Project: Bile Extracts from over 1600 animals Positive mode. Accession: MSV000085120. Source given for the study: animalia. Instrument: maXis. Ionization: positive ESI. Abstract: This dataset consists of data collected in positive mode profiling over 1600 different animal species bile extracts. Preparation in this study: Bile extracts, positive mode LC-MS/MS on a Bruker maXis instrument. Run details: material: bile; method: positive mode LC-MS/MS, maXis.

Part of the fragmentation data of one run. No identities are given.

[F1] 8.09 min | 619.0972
m/e INTENSITY
184.0700 16
289.9452 13
351.9546 19
393.9692 33
413.9660 22
415.9742 18
455.9810 27
457.9764 20
475.9936 42
477.9921 68
478.9872 12
540.0053 158
558.0176 49
619.0989 1000

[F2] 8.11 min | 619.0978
m/e INTENSITY
184.0804 19
289.9460 15
290.9176 14
331.9547 21
352.9440 13
393.9707 37
413.9830 30
415.9609 19
455.9864 41
475.9906 52
477.9922 82
540.0049 182
558.0167 53
619.0973 1000

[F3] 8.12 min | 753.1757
m/e INTENSITY
97.1019 12
125.0047 19
146.9829 12
184.0083 14
184.0725 1000
185.0773 65
240.1975 12
375.0657 12
420.9917 11
425.3009 11
514.4360 11
573.5107 11
693.1202 16
753.1761 400

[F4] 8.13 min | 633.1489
m/e INTENSITY
223.0622 16
225.0524 12
227.0401 6
286.0111 8
287.0023 11
299.0570 6
300.0675 6
301.0578 9
355.0679 12
356.0736 10
357.0661 24
360.0220 7
361.0264 9
633.1482 1000

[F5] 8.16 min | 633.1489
m/e INTENSITY
223.0612 7
225.0445 7
299.0630 8
300.0607 5
301.0580 7
355.0668 7
356.0701 6
357.0667 14
358.0664 6
633.1486 1000

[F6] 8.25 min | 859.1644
m/e INTENSITY
184.0740 182
185.0786 23
264.2440 11
264.2721 11
359.0283 11
361.0253 16
415.0289 10
417.0254 10
601.5153 9
611.4671 25
735.4053 15
794.5385 10
857.2013 12
859.1656 1000

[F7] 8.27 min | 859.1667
m/e INTENSITY
146.9822 26
184.0729 175
264.2305 12
264.2578 42
520.5040 13
601.5070 14
611.4514 17
735.4587 42
736.4749 12
794.5414 21
796.5482 13
857.1346 20
857.1933 19
859.1684 1000

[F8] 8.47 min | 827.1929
m/e INTENSITY
146.9837 27
184.0729 911
185.0710 54
640.5051 35
641.4675 26
641.5182 40
645.4086 26
645.5096 234
646.5071 86
765.5092 27
769.5002 141
770.4983 67
824.5798 29
827.1951 1000

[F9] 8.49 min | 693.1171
m/e INTENSITY
124.9996 10
167.0555 7
184.0221 16
184.0724 613
185.0755 71
186.0750 13
225.0587 7
234.8715 8
282.2763 48
357.2711 9
689.5031 11
691.1346 15
691.5332 8
693.1164 1000

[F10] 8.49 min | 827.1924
m/e INTENSITY
146.9818 35
184.0729 852
185.0810 56
640.5001 25
641.5078 44
642.4888 28
645.5025 234
646.5144 62
647.5082 24
765.5035 35
769.4937 192
770.4871 43
824.5644 30
827.1922 1000

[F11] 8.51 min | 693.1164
m/e INTENSITY
125.0004 5
184.0731 166
185.0762 22
223.0631 6
282.2763 5
691.1504 11
693.1165 1000

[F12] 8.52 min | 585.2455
m/e INTENSITY
134.9973 23
184.0793 22
255.2876 23
419.9975 21
488.5238 21
489.5234 39
512.2010 21
512.2397 21
534.5178 42
535.5370 22
546.5211 49
564.5375 66
565.5430 47
585.2449 1000

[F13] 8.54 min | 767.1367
m/e INTENSITY
104.1117 20
146.9827 50
184.0731 577
185.0468 15
185.0758 45
299.0421 15
339.2808 37
420.9874 15
560.2626 25
627.5191 18
765.1265 16
765.2184 17
765.5466 19
767.1384 1000

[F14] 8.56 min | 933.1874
m/e INTENSITY
167.0563 9
184.0746 33
299.0594 15
611.4588 9
613.4484 10
615.4983 13
737.4856 10
739.4918 21
796.5500 13
798.5660 20
810.6132 13
931.0906 13
931.2211 38
933.1847 1000

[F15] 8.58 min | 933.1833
m/e INTENSITY
146.9781 26
184.0719 57
467.1099 26
541.1253 27
542.3284 22
615.5079 29
707.1641 25
709.1610 28
737.4692 49
751.1209 20
796.5712 23
798.5452 21
931.2289 79
933.1884 1000

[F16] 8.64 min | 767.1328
m/e INTENSITY
146.9835 49
167.0607 18
184.0721 653
185.0697 47
226.9475 20
418.9998 18
627.4944 20
707.1179 22
707.1641 46
708.1772 53
709.1522 27
710.1902 22
765.2249 26
767.1371 1000

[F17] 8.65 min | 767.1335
m/e INTENSITY
125.0021 30
146.9844 49
184.0728 619
185.0730 53
226.9397 21
299.0563 19
355.0688 15
707.1891 19
708.1669 39
709.1702 20
709.4958 17
765.1777 16
765.2135 24
767.1353 1000

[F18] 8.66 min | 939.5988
m/e INTENSITY
146.9822 146
184.0833 51
776.5117 64
802.5408 52
810.5941 72
871.7559 60
935.1832 255
936.0330 51
936.1777 416
936.6089 49
937.0469 119
937.1819 298
937.5787 93
939.6086 1000

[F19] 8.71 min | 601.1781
m/e INTENSITY
225.0366 33
227.0409 44
257.2355 48
257.2559 63
258.2519 49
299.0641 73
300.0540 57
301.0596 82
302.0579 36
357.0604 34
358.0618 34
557.4920 25
559.2919 29
601.1743 1000

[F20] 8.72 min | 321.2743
m/e INTENSITY
109.0756 167
121.0600 25
134.0854 25
135.0889 39
136.0955 19
137.1005 26
149.1060 27
163.1092 20
178.1477 28
291.2834 48
302.2905 19
304.2891 52
319.2262 34
319.3124 1000

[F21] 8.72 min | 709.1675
m/e INTENSITY
184.0729 243
185.0758 109
186.0769 65
187.0794 15
282.2815 28
301.0700 13
528.4823 21
652.4720 19
706.0744 14
706.1188 13
706.1766 20
707.1692 1000
707.5281 15
709.1668 542

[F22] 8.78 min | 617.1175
m/e INTENSITY
223.0642 18
225.0425 19
227.0405 10
299.0632 19
300.0644 14
301.0533 19
302.0580 9
321.2769 13
356.0673 8
357.0674 16
375.0855 10
615.4330 12
615.4632 14
617.1169 1000

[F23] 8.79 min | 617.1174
m/e INTENSITY
167.0527 6
223.0642 23
224.0674 10
225.0445 11
225.0632 9
227.0372 6
299.0609 23
300.0568 16
301.0572 18
355.0665 7
357.0662 12
614.4348 6
615.4523 25
617.1166 1000

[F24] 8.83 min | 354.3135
m/e INTENSITY
121.1062 11
123.0787 10
125.0012 28
143.0716 51
144.0814 51
156.0830 15
184.0721 181
185.0719 19
186.0708 9
206.1832 9
236.2431 9
264.2634 98
265.2691 16
354.3116 1000

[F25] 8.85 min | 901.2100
m/e INTENSITY
184.0752 45
321.2400 64
615.4848 50
616.5000 33
641.5225 34
642.5205 36
725.5458 31
776.5161 33
896.7413 33
897.5431 50
897.7432 338
898.6105 53
898.7571 221
901.2118 1000

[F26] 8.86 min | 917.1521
m/e INTENSITY
146.9815 63
226.9433 46
469.3609 1000
470.2985 46
470.3681 359
666.4763 66
725.5295 52
725.5695 60
777.5186 45
913.6372 56
914.6199 46
914.6620 95
915.1714 147
917.1567 889

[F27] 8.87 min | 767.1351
m/e INTENSITY
146.9817 22
184.0737 123
185.0761 7
226.9491 7
542.4845 10
559.4722 6
560.2508 9
581.4774 8
582.4683 7
666.4684 9
705.4540 7
725.5577 7
765.1537 8
767.1345 1000

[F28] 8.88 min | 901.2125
m/e INTENSITY
184.0768 66
305.9775 55
321.2357 52
322.2426 44
593.4564 44
615.4836 40
641.5082 77
725.5524 72
764.5450 41
896.7524 48
897.7527 507
898.5994 48
898.7570 357
901.2133 1000

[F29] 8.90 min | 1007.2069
m/e INTENSITY
184.0720 18
300.0672 15
355.0693 21
415.0355 18
619.4735 28
620.4749 20
725.5555 17
743.4886 18
802.5345 68
803.5308 32
804.5401 20
1005.1959 22
1005.2551 22
1007.2064 1000

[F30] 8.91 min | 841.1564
m/e INTENSITY
146.9812 226
184.0749 563
226.9557 84
469.2722 68
542.5052 57
543.4946 53
571.4709 78
593.4325 130
717.4478 78
725.5459 56
776.5082 140
777.5436 74
839.2531 63
841.1604 1000

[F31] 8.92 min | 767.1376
m/e INTENSITY
146.9816 18
167.0558 8
184.0721 84
299.0556 7
355.0558 6
542.4955 12
560.2648 8
581.4474 13
666.4843 7
750.1303 6
764.5269 9
765.1648 13
765.5237 6
767.1362 1000

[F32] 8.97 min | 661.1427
m/e INTENSITY
148.0990 35
249.1137 42
261.1449 43
262.1440 42
532.4561 44
533.4697 46
619.0555 58
658.5168 36
659.4584 42
661.1425 1000

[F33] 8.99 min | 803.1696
m/e INTENSITY
146.9814 110
184.0728 1000
185.0771 63
285.0359 48
359.0548 128
467.1026 204
468.1034 84
469.0973 65
541.1190 263
542.1196 102
543.1161 53
619.4657 106
620.4691 46
743.4561 54

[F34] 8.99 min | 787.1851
m/e INTENSITY
184.0733 469
185.0746 20
666.4874 13
783.1876 804
784.1863 1000
784.9495 10
785.1852 758
787.1851 136

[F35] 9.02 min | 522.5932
m/e INTENSITY
184.0731 87
250.2477 27
262.2575 28
263.2550 34
264.2632 23
268.2936 34
270.3146 39
296.2999 20
296.3250 22
298.3239 53
299.3527 33
303.1751 20
320.1838 159
522.5964 1000

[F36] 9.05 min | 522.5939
m/e INTENSITY
104.1048 25
184.0703 96
225.0456 33
263.2538 37
268.2902 41
270.3137 31
296.3293 48
298.3388 50
299.0620 28
300.0468 21
320.1856 175
321.2005 18
486.2667 19
522.5945 1000

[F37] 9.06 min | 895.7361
m/e INTENSITY
158.9598 60
226.9507 209
319.2220 279
321.2347 141
577.5123 56
613.4772 113
615.4636 61
639.4914 83
640.4832 64
641.5076 130
642.5253 58
765.5114 64
824.5842 71
895.7422 1000

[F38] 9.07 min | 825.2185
m/e INTENSITY
146.9812 464
184.0723 872
226.9549 210
305.9812 154
602.5351 136
641.5114 1000
642.5164 491
643.4702 371
764.4673 119
765.4124 158
765.4979 627
766.5038 349
767.4808 116
825.2115 927

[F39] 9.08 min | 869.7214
m/e INTENSITY
146.9817 345
184.0727 126
226.9530 97
291.1851 93
319.2227 251
321.2353 232
597.4858 99
613.4820 249
615.4960 202
619.4716 283
743.4597 212
802.5459 310
803.5417 128
869.7213 1000

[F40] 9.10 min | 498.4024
m/e INTENSITY
158.9647 362
184.0721 41
191.1056 76
192.1175 44
206.0166 38
226.9194 33
226.9479 292
227.9601 37
470.3587 31
470.4096 135
471.3848 34
471.4228 32
495.5646 49
498.3994 1000

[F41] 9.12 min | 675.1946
m/e INTENSITY
167.0547 25
200.9497 71
287.0103 28
299.0639 38
300.0660 26
301.0607 37
349.2531 23
349.3005 93
350.2948 25
355.0731 24
356.0640 34
357.0631 43
358.0617 38
675.1983 1000

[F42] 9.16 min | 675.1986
m/e INTENSITY
184.0730 120
200.9469 125
223.0545 96
225.0580 163
299.0638 135
301.0570 114
349.3105 116
357.0670 224
546.4831 452
547.4473 137
547.4929 178
548.4882 132
673.4833 125
675.1920 1000

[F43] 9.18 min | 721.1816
m/e INTENSITY
237.0573 27
238.0721 31
239.0783 50
355.0619 33
357.0623 44
359.0321 37
360.0237 28
361.0285 38
542.4835 61
666.4531 33
666.4808 33
719.1949 51
719.5256 32
721.1837 1000

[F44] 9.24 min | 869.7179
m/e INTENSITY
146.9810 97
184.0736 97
293.2124 67
319.2199 318
320.2287 55
321.2361 153
551.4900 59
577.5222 75
591.5087 83
613.4799 180
615.4934 199
617.5149 60
802.5466 70
869.7144 1000

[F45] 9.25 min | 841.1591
m/e INTENSITY
146.9779 8
184.0704 93
226.9520 18
298.0638 11
299.0590 11
360.0415 9
551.2607 9
564.2734 10
587.4581 10
717.4669 9
837.6673 13
838.5641 9
839.2156 11
841.1592 1000

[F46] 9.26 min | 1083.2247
m/e INTENSITY
167.0546 33
239.0954 29
285.0012 17
299.0552 23
355.0620 16
356.0742 31
357.0674 20
359.0304 22
417.0386 16
1080.7938 16
1080.9246 29
1080.9968 43
1081.2296 1000
1083.2267 973

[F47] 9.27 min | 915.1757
m/e INTENSITY
135.0093 51
146.9852 84
184.0745 143
542.4908 71
601.4980 49
629.5040 51
655.4608 55
725.5587 49
737.5871 50
911.7413 90
912.7335 62
913.5644 77
913.6097 72
915.1791 1000

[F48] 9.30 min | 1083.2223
m/e INTENSITY
226.9494 14
239.0959 13
299.0576 25
355.0650 11
356.0727 13
541.1144 12
810.5894 12
1079.2126 12
1079.2816 19
1080.2538 33
1080.8781 16
1080.9479 28
1081.2252 999
1083.2273 1000

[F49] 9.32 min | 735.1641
m/e INTENSITY
158.9700 18
184.0703 41
185.0776 13
226.9449 11
355.0746 10
357.0536 10
359.0388 12
418.9973 13
420.9884 10
476.9785 10
675.1171 17
693.1144 13
695.1243 24
735.1652 1000

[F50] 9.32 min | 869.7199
m/e INTENSITY
146.9812 48
184.0723 50
291.1860 67
319.2234 350
321.2393 68
613.4781 151
614.4730 56
615.4976 95
619.4768 67
743.4553 62
802.5442 61
867.6717 57
868.1835 66
869.7238 1000

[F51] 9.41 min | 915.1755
m/e INTENSITY
223.0640 16
225.0396 16
299.0596 16
355.0648 23
356.0725 16
357.0670 15
361.0357 14
420.0093 14
560.5063 13
855.2161 13
856.2217 15
857.2159 14
913.2815 17
915.1756 1000

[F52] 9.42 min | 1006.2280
m/e INTENSITY
223.0602 13
225.0617 10
299.0749 8
355.0554 12
356.0706 8
357.0680 7
360.0297 8
430.0849 11
1003.1089 9
1003.1890 11
1003.2403 14
1004.1364 9
1004.2281 21
1006.2297 1000

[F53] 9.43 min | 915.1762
m/e INTENSITY
167.0539 17
355.0648 26
356.0725 14
357.0677 44
373.0941 16
417.0362 15
418.9968 15
489.0461 14
560.5056 16
911.7493 13
913.2025 20
913.2636 15
913.6329 14
915.1722 1000

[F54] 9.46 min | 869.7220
m/e INTENSITY
146.9836 50
291.2089 57
319.2200 314
320.2277 56
321.2478 60
552.5009 45
613.4520 82
613.4875 141
614.4836 104
615.5001 61
619.4669 42
802.5229 60
803.5366 49
869.7199 1000

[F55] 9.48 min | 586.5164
m/e INTENSITY
104.1099 32
161.0542 26
333.2475 24
586.5121 1000

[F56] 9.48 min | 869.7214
m/e INTENSITY
146.9798 36
291.1870 39
293.2088 36
319.2232 236
321.2338 52
551.4995 41
613.4713 131
614.4820 77
615.4911 64
616.4973 42
619.4637 33
743.4519 38
802.5494 59
869.7219 1000

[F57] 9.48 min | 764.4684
m/e INTENSITY
146.9791 448
158.9656 1000
184.0001 78
184.0747 187
226.9521 613
299.0468 69
559.4745 128
560.5021 399
561.5059 246
581.4079 66
581.4564 232
582.4601 142
705.4433 228
706.4547 71

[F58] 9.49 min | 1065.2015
m/e INTENSITY
167.0580 37
226.9595 61
300.0694 31
321.2017 30
355.0608 42
357.0539 49
417.0070 41
725.5131 37
726.5523 42
1062.9489 29
1063.1626 31
1063.2417 71
1063.3661 45
1065.1923 1000

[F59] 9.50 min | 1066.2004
m/e INTENSITY
135.0197 27
136.0639 33
149.0429 27
223.0642 33
226.9468 98
239.0663 32
294.9388 52
355.0774 35
362.9130 48
725.5349 38
1063.1654 40
1063.2477 74
1064.1970 60
1066.1934 1000

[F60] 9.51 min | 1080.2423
m/e INTENSITY
216.9267 42
223.0605 54
226.9498 46
299.0428 50
355.0686 101
356.0742 49
357.0658 39
371.0988 57
373.0925 57
432.0873 44
941.6686 49
1077.2255 75
1078.2172 39
1080.2452 1000

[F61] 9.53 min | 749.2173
m/e INTENSITY
146.9777 29
299.0571 46
300.0521 37
301.0464 32
355.0304 33
355.0648 52
356.0642 56
357.0694 49
358.0613 34
359.0257 78
360.0299 48
361.0256 89
431.0857 37
749.2169 1000

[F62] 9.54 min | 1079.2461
m/e INTENSITY
223.0620 50
226.9451 42
299.0631 75
300.0736 40
301.0490 47
355.0702 109
356.0547 41
359.0320 46
371.0971 54
373.1045 64
375.0709 40
429.0952 58
1077.2375 44
1079.2511 1000

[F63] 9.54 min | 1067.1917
m/e INTENSITY
138.0971 32
146.9894 31
158.9680 44
225.0428 32
226.9500 139
362.9293 50
725.5482 88
726.5585 59
802.5735 49
1063.2169 48
1064.2317 75
1064.9673 40
1065.1962 927
1067.1984 1000

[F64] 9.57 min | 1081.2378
m/e INTENSITY
223.0638 27
226.9491 24
300.0612 15
355.0800 29
356.0610 25
357.0605 35
359.0419 15
371.0940 26
430.0845 16
1078.8463 15
1078.9044 20
1079.0411 44
1079.2476 1000
1081.2455 913

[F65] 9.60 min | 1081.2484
m/e INTENSITY
226.9507 37
270.9798 14
299.0736 13
302.0584 11
355.0767 18
357.0667 22
359.0190 13
371.1036 15
467.1168 13
562.5221 11
1078.9729 30
1079.2509 909
1079.6632 11
1081.2469 1000

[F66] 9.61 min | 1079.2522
m/e INTENSITY
226.9500 23
299.0601 37
355.0697 88
356.0641 40
357.0524 20
357.0732 29
359.0294 30
371.1037 42
372.1073 26
429.0887 26
430.0854 20
431.0783 27
802.5352 20
1079.2469 1000

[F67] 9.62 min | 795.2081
m/e INTENSITY
146.9809 133
184.0530 86
184.0752 162
237.0830 67
357.0684 87
542.4957 121
543.4973 85
613.4944 64
666.4854 155
667.4591 69
725.5629 159
726.5336 68
793.2320 92
795.2076 1000

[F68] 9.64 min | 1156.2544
m/e INTENSITY
218.9241 17
223.0609 18
226.9485 23
295.1039 18
355.0647 18
356.0629 19
359.0439 23
374.1112 17
415.0368 22
417.0450 21
895.7432 21
1153.8951 18
1154.2502 22
1156.2505 1000

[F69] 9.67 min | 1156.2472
m/e INTENSITY
216.9242 41
226.9326 41
226.9619 53
419.0198 34
433.0616 31
753.5093 31
828.5722 37
1152.2125 38
1153.1760 43
1153.2449 61
1154.1667 46
1154.2300 34
1154.2953 60
1156.2534 1000

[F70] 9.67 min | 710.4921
m/e INTENSITY
135.0041 16
226.9578 21
574.3213 41
574.3806 54
574.5169 1000
575.3307 17
575.4409 48
575.5144 411
576.4227 18
576.5235 125
577.5231 17
645.5098 23
707.1602 35
708.1723 45

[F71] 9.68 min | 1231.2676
m/e INTENSITY
101.0731 121
101.1159 54
226.9566 121
286.0143 54
336.9266 86
542.1206 67
562.5056 65
651.8806 58
692.8618 60
822.5120 60
897.7496 59
1229.0458 63
1229.2725 1000
1231.2666 980

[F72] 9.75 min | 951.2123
m/e INTENSITY
359.0550 93
433.0702 472
434.0757 130
467.1008 341
468.1009 123
469.0964 68
507.0925 114
541.1193 1000
542.1183 452
543.1144 347
544.1151 74
615.1404 237
616.1346 111
617.1368 92

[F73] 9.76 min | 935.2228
m/e INTENSITY
897.7538 17
930.2239 37
930.9964 20
931.2238 783
932.2246 1000
932.9817 16
933.2236 694
933.6913 10
935.2235 116

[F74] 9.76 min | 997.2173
m/e INTENSITY
433.0743 520
434.0706 191
467.0969 316
507.0909 185
541.1200 1000
542.1203 615
543.1174 380
615.1367 250
616.1384 167
929.2272 650
930.2226 609
931.2293 507
932.2281 214
933.2280 161

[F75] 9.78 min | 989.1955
m/e INTENSITY
299.0634 32
301.0586 18
359.0221 23
372.1038 20
415.0225 16
541.1324 18
923.7565 35
929.2321 130
930.1212 17
930.2324 113
931.2242 110
932.1847 41
933.2037 25
989.1964 1000

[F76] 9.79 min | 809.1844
m/e INTENSITY
124.9986 17
146.9790 70
184.0724 1000
185.0772 68
186.0886 25
200.9507 17
265.2531 17
301.0624 22
421.9859 17
627.5410 26
750.5873 20
751.5076 24
752.5441 19
809.1865 540

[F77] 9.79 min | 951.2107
m/e INTENSITY
359.0489 124
433.0780 441
434.0766 198
467.0977 454
468.1073 183
469.0754 117
469.0947 125
507.0912 237
541.1248 1000
542.1201 658
543.1177 440
544.1182 191
615.1456 271
616.1344 202

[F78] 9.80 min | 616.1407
m/e INTENSITY
167.0564 67
168.0585 46
239.0922 92
240.0869 46
241.0914 69
287.0065 48
299.0616 46
301.0597 88
302.0616 50
356.0711 54
357.0675 143
358.0626 62
359.0674 70
616.1403 1000

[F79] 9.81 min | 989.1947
m/e INTENSITY
158.9706 25
216.9244 28
223.0585 35
226.9561 57
356.0648 32
921.7250 32
923.7683 37
929.2056 50
929.2291 55
930.2369 48
931.1475 25
931.2393 70
932.1995 28
989.1978 1000

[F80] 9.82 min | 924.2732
m/e INTENSITY
223.0649 310
297.0737 187
299.0628 271
355.0695 1000
356.0647 293
359.0255 209
371.0983 943
372.0962 401
373.0798 270
429.0808 414
430.0886 267
445.1177 405
921.7564 791
922.7483 445

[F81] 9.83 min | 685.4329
m/e INTENSITY
685.4337 1000

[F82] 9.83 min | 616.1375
m/e INTENSITY
167.0543 93
239.0890 128
241.0923 181
242.0934 84
287.0046 111
288.0074 96
299.0622 96
300.0576 78
301.0566 114
302.0471 99
357.0620 235
358.0644 178
359.0681 105
616.1379 1000

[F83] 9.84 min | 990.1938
m/e INTENSITY
216.9226 82
218.9196 35
226.9515 137
685.4379 63
922.7424 62
923.7075 41
924.7885 33
929.2043 70
930.2337 49
932.1793 33
932.2238 45
932.2732 36
988.2632 31
990.1975 1000

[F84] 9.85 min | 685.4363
m/e INTENSITY
685.4366 1000

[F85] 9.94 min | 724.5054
m/e INTENSITY
146.9814 12
542.4847 25
588.5292 504
589.5361 193
590.5341 49
666.4790 16
685.2256 15
685.4335 1000
686.4351 354
687.4390 56

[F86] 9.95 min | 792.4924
m/e INTENSITY
146.9859 46
158.9630 1000
159.9694 55
184.0710 256
226.9499 664
227.9554 51
542.4792 120
588.3787 41
588.5280 361
589.4622 47
589.5381 138
666.4435 80
666.4874 87
725.5434 42

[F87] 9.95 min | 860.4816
m/e INTENSITY
146.9789 21
158.9643 362
198.1241 40
199.1214 45
226.9493 1000
227.9564 43
228.9595 24
294.9292 86
542.4962 22
588.5291 175
589.4931 25
589.5421 37
857.1908 22
857.2398 23

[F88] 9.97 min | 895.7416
m/e INTENSITY
158.9661 51
319.2228 329
320.2253 82
588.5289 41
613.4780 77
614.4771 74
615.5091 35
639.4919 90
640.4778 48
640.5009 51
641.5012 64
769.4804 56
828.5448 45
895.7446 1000

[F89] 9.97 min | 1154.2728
m/e INTENSITY
224.0498 26
226.9496 28
355.0602 94
356.0635 85
357.0609 28
359.0416 27
360.0250 41
373.0957 36
429.0798 38
430.0919 29
447.1198 31
588.5345 200
589.5170 64
1154.2655 1000

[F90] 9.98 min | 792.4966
m/e INTENSITY
146.9798 55
158.9642 1000
159.9689 65
184.0692 197
226.9109 63
226.9538 723
542.4818 159
543.4488 55
588.5334 480
589.4903 57
589.5380 134
590.5143 67
666.4973 62
667.4913 79

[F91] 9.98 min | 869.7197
m/e INTENSITY
317.2165 44
319.2232 324
320.2274 41
613.4826 156
614.4644 59
614.4904 74
615.4979 56
619.4772 76
620.4732 69
743.4346 44
744.4617 70
802.5111 54
802.5463 104
869.7249 1000
